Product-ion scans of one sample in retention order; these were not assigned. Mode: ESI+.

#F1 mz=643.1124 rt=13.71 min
vs, over 60% | 371.1626
m, 5 to 25% | 90.9771; 439.1503
w, up to 5% | 74.0972; 158.9642; 412.1882

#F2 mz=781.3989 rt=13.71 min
vs, over 60% | 781.3977
m, 5 to 25% | 371.1631; 373.1638; 661.4511
w, up to 5% | 90.9770; 115.9550; 441.1441; 517.9254; 580.7789

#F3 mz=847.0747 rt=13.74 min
vs, over 60% | 371.1623
s, 25 to 60% | 439.1500
m, 5 to 25% | 74.0970; 90.9768; 158.9641; 507.1346
w, up to 5% | 117.8839; 226.9519; 229.8741; 414.1710; 767.0288; 767.4974

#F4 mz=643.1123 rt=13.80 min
vs, over 60% | 371.1626
m, 5 to 25% | 90.9771; 439.1501
w, up to 5% | 158.9641; 412.1888

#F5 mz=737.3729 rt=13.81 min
vs, over 60% | 737.3718
m, 5 to 25% | 74.0968; 617.4218
w, up to 5% | 149.8837; 160.1215; 161.8870; 179.9945; 254.8669; 261.0659; 410.8877; 613.1959; 640.0989

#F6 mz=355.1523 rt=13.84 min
vs, over 60% | 355.1527
s, 25 to 60% | 142.9387
m, 5 to 25% | 217.7561
w, up to 5% | 217.7831; 275.1953; 303.3228

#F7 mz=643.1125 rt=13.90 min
vs, over 60% | 371.1625
m, 5 to 25% | 90.9772; 439.1499
w, up to 5% | 158.9641; 412.1886

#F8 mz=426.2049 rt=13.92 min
vs, over 60% | 385.1783
m, 5 to 25% | 62.3737; 102.7359; 145.2328; 224.4371; 233.6882; 358.1523; 382.2053
w, up to 5% | 61.8342; 65.1802

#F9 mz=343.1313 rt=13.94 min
vs, over 60% | 343.1316
m, 5 to 25% | 62.9825; 73.0289; 90.9769; 129.9875; 220.2254; 220.2475; 244.0932; 303.3234
w, up to 5% | 123.9168; 155.9601; 259.2595

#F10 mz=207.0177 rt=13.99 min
vs, over 60% | 115.9643
s, 25 to 60% | 133.9747
m, 5 to 25% | 116.9722; 156.9907; 184.0016

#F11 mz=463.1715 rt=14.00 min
vs, over 60% | 417.1388
s, 25 to 60% | 397.1131; 435.1481; 440.1552
m, 5 to 25% | 91.0548; 240.9604; 277.9512; 303.3366; 355.0644; 377.0869; 381.1190; 395.0965; 399.1295; 422.1454; 430.0083; 458.1673; 463.1668
w, up to 5% | 54.0068; 62.0330; 110.1369; 210.2646; 362.8989; 379.0968

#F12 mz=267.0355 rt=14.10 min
vs, over 60% | 73.0475; 91.0580
s, 25 to 60% | 229.0015; 252.9832; 265.0197; 267.0354
m, 5 to 25% | 62.9590; 74.9914; 133.1008; 211.0277; 227.0226; 235.7432

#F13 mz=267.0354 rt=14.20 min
vs, over 60% | 73.0474; 91.0579
s, 25 to 60% | 229.0016; 252.9835
m, 5 to 25% | 225.0424; 227.0221; 247.0123; 251.0034; 265.0203; 267.0351
w, up to 5% | 114.0738; 192.9829; 211.0275; 248.9908

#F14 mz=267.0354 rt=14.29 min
vs, over 60% | 73.0474; 91.0579
s, 25 to 60% | 229.0015; 252.9833
m, 5 to 25% | 225.0435; 227.0222; 247.0124; 251.0060; 265.0194; 267.0355
w, up to 5% | 61.0115; 211.0279; 248.9909

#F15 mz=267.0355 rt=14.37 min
vs, over 60% | 73.0474; 91.0578
s, 25 to 60% | 229.0014; 252.9832; 265.0193
m, 5 to 25% | 211.0269; 225.0430; 227.0217; 247.0118; 251.0049; 267.0352
w, up to 5% | 114.0745; 248.9907

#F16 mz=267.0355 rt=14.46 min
vs, over 60% | 73.0474; 91.0578
s, 25 to 60% | 229.0014; 252.9833
m, 5 to 25% | 211.0278; 225.0429; 227.0222; 247.0127; 251.0049; 265.0194; 267.0352
w, up to 5% | 114.0738; 240.9471

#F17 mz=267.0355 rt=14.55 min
vs, over 60% | 73.0474; 91.0578
s, 25 to 60% | 229.0013
m, 5 to 25% | 211.0271; 225.0428; 227.0222; 247.0121; 251.0036; 252.9829; 265.0195; 267.0349
w, up to 5% | 114.0733; 192.9826; 248.9888

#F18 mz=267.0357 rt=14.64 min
vs, over 60% | 73.0474; 91.0579
s, 25 to 60% | 229.0013
m, 5 to 25% | 225.0423; 227.0223; 247.0114; 251.0035; 252.9834; 265.0195; 267.0352
w, up to 5% | 75.0265; 81.0709; 192.9826; 211.0275; 250.9715

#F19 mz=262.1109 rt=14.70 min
vs, over 60% | 239.0949
s, 25 to 60% | 73.0474; 91.0578
m, 5 to 25% | 89.0256; 221.0838; 239.1205
w, up to 5% | 63.0373; 70.9845; 147.9620

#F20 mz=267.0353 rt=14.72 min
vs, over 60% | 73.0474; 91.0578
s, 25 to 60% | 229.0013; 252.9831
m, 5 to 25% | 211.0275; 225.0433; 227.0225; 247.0125; 248.9893; 251.0045; 265.0193; 267.0351
w, up to 5% | 75.0268; 114.0737

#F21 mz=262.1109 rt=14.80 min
vs, over 60% | 239.0951
s, 25 to 60% | 73.0475; 91.0579
m, 5 to 25% | 221.0852
w, up to 5% | 94.8827; 114.0735

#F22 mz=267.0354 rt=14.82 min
vs, over 60% | 73.0475; 91.0579
s, 25 to 60% | 229.0015; 252.9834
m, 5 to 25% | 211.0276; 225.0437; 227.0231; 247.0129; 248.9878; 251.0040; 265.0197; 267.0349
w, up to 5% | 59.0317; 75.0266; 114.0736

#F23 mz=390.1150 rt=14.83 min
vs, over 60% | 283.0306
s, 25 to 60% | 285.0461
m, 5 to 25% | 269.0155; 301.0421
w, up to 5% | 229.0037; 267.0006; 267.0365; 285.0116

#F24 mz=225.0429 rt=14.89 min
vs, over 60% | 225.0428
m, 5 to 25% | 217.9227
w, up to 5% | 57.9851; 73.0474

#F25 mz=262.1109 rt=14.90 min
vs, over 60% | 239.0949
s, 25 to 60% | 73.0474; 91.0578
m, 5 to 25% | 221.0847
w, up to 5% | 58.0237; 223.0623

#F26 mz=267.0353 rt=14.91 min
vs, over 60% | 73.0474; 91.0578
s, 25 to 60% | 229.0014; 252.9831
m, 5 to 25% | 211.0269; 225.0422; 227.0216; 247.0116; 251.0037; 265.0193; 267.0347
w, up to 5% | 75.0267; 114.0735; 240.9468; 248.9888

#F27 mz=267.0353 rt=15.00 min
vs, over 60% | 73.0474; 91.0579
s, 25 to 60% | 229.0013; 252.9831
m, 5 to 25% | 211.0277; 225.0423; 227.0222; 247.0110; 251.0042; 265.0195; 267.0348
w, up to 5% | 61.0113; 248.9895; 250.9711

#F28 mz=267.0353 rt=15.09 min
vs, over 60% | 73.0474; 91.0578
s, 25 to 60% | 229.0014
m, 5 to 25% | 211.0274; 225.0428; 227.0225; 247.0130; 248.9898; 251.0038; 252.9834; 265.0197; 267.0351
w, up to 5% | 240.9465

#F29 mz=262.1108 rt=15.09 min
vs, over 60% | 239.0947
s, 25 to 60% | 73.0474; 91.0579
m, 5 to 25% | 219.7968; 221.0850
w, up to 5% | 203.0427

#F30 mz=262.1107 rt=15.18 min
vs, over 60% | 239.0949
s, 25 to 60% | 73.0474; 91.0578
m, 5 to 25% | 221.0849
w, up to 5% | 73.0211; 219.8105; 239.0670

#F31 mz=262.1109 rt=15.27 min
vs, over 60% | 239.0950
s, 25 to 60% | 73.0475; 91.0579
m, 5 to 25% | 219.8066; 221.0845
w, up to 5% | 88.0340; 114.0730; 116.0531; 135.8223; 161.0956; 219.7853; 223.0616

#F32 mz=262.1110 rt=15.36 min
vs, over 60% | 239.0948
s, 25 to 60% | 73.0474; 91.0578
m, 5 to 25% | 219.7907; 219.8138; 221.0843

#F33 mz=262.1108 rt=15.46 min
vs, over 60% | 239.0949
s, 25 to 60% | 73.0474; 91.0579
m, 5 to 25% | 219.8050; 221.0849
w, up to 5% | 239.0668

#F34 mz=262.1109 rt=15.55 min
vs, over 60% | 239.0949
s, 25 to 60% | 73.0474; 91.0579
m, 5 to 25% | 217.9276; 221.0851
w, up to 5% | 239.0671

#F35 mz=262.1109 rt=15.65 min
vs, over 60% | 239.0951
s, 25 to 60% | 73.0474; 91.0578
m, 5 to 25% | 217.9365; 221.0842

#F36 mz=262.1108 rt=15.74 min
vs, over 60% | 239.0950
s, 25 to 60% | 73.0474; 91.0578
m, 5 to 25% | 221.0851
w, up to 5% | 100.8544; 223.0644; 262.1096

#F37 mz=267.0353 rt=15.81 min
vs, over 60% | 73.0474; 91.0578
s, 25 to 60% | 229.0014; 252.9835
m, 5 to 25% | 211.0277; 225.0425; 227.0219; 247.0118; 251.0030; 265.0197; 267.0354
w, up to 5% | 114.0744; 248.9893

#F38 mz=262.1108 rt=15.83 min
vs, over 60% | 239.0949
s, 25 to 60% | 73.0474; 91.0578
m, 5 to 25% | 221.0838

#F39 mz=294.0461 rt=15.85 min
vs, over 60% | 269.0143
s, 25 to 60% | 271.0305; 285.0088
m, 5 to 25% | 75.9870; 221.1413; 266.0150; 266.9997; 270.9969; 282.0940; 284.0259; 294.0461

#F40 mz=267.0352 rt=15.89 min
vs, over 60% | 73.0474; 91.0579
s, 25 to 60% | 229.0015; 252.9833
m, 5 to 25% | 211.0268; 225.0424; 227.0220; 247.0136; 248.9875; 251.0027; 265.0195; 267.0354
w, up to 5% | 114.0735; 240.9463; 250.9703

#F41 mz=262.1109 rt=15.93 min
vs, over 60% | 239.0948
s, 25 to 60% | 73.0475; 91.0579
m, 5 to 25% | 217.9196; 221.0847
w, up to 5% | 223.0647; 239.0670

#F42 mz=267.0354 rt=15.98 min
vs, over 60% | 73.0474; 91.0579
s, 25 to 60% | 229.0016
m, 5 to 25% | 211.0265; 225.0428; 227.0230; 247.0126; 248.9876; 251.0045; 252.9834; 265.0197; 267.0352
w, up to 5% | 114.0736; 240.9471

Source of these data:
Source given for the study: environmental samples
Acquired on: Q Exactive HF
Study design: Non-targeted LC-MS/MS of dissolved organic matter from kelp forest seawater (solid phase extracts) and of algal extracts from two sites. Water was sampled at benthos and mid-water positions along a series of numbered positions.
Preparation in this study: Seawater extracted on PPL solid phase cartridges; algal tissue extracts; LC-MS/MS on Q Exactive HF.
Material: seawater dissolved organic matter
Setting: kelp forest site 2
Water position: Mid_water
Extract: PPL solid phase extraction
Data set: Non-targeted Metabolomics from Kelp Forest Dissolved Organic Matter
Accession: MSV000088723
